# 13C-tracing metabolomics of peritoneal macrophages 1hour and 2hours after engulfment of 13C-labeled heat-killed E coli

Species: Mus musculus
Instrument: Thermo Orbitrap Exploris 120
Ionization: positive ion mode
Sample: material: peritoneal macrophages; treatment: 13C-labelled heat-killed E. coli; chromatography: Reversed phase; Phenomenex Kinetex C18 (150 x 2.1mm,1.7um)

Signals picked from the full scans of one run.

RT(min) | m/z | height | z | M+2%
2.75 | 97.076 | 8.6e5 | - | -
2.75 | 533.443 | 6.4e5 | - | -
2.75 | 140.118 | 2.4e5 | - | -
2.75 | 72.081 | 1.2e5 | - | -
2.75 | 108.056 | 4.4e4 | - | -
2.75 | 161.082 | 2.9e5 | - | -
2.75 | 155.129 | 2.9e5 | - | -
2.75 | 179.093 | 2.6e5 | - | -
2.75 | 194.140 | 2.1e5 | - | -
2.75 | 175.098 | 1.4e5 | - | -
2.75 | 196.156 | 1.3e5 | - | -
2.75 | 193.145 | 1.0e5 | - | -
2.75 | 160.074 | 1.0e5 | - | -
2.75 | 521.385 | 6.2e4 | - | -
2.75 | 249.182 | 4.7e4 | - | -
2.75 | 526.288 | 4.5e4 | - | -
2.76 | 560.471 | 5.7e5 | - | -
2.76 | 483.328 | 2.8e5 | 1 | -
2.76 | 235.167 | 8.9e4 | - | -
2.76 | 499.372 | 6.7e4 | - | -
2.76 | 425.287 | 5.8e4 | - | -
2.76 | 178.991 | 5.0e4 | - | -
2.76 | 247.167 | 4.8e4 | - | -
2.76 | 180.149 | 4.7e4 | - | -
2.76 | 770.568 | 1.1e5 | - | -
2.76 | 83.170 | 8.9e4 | - | -
2.76 | 501.849 | 5.5e4 | - | -
2.76 | 889.500 | 5.0e4 | - | -
2.77 | 226.012 | 1.3e5 | - | -
2.77 | 132.035 | 1.1e5 | - | -
2.77 | 350.326 | 7.1e4 | - | -
2.77 | 505.310 | 6.6e4 | - | -
2.77 | 858.600 | 5.7e4 | - | -
2.77 | 139.988 | 4.9e5 | - | -
2.77 | 91.505 | 1.7e5 | - | -
2.77 | 477.359 | 5.3e4 | - | -
2.78 | 770.510 | 3.9e5 | - | -
2.78 | 552.484 | 6.8e4 | - | -
2.78 | 479.836 | 5.9e4 | - | -
2.78 | 557.439 | 5.2e4 | - | -
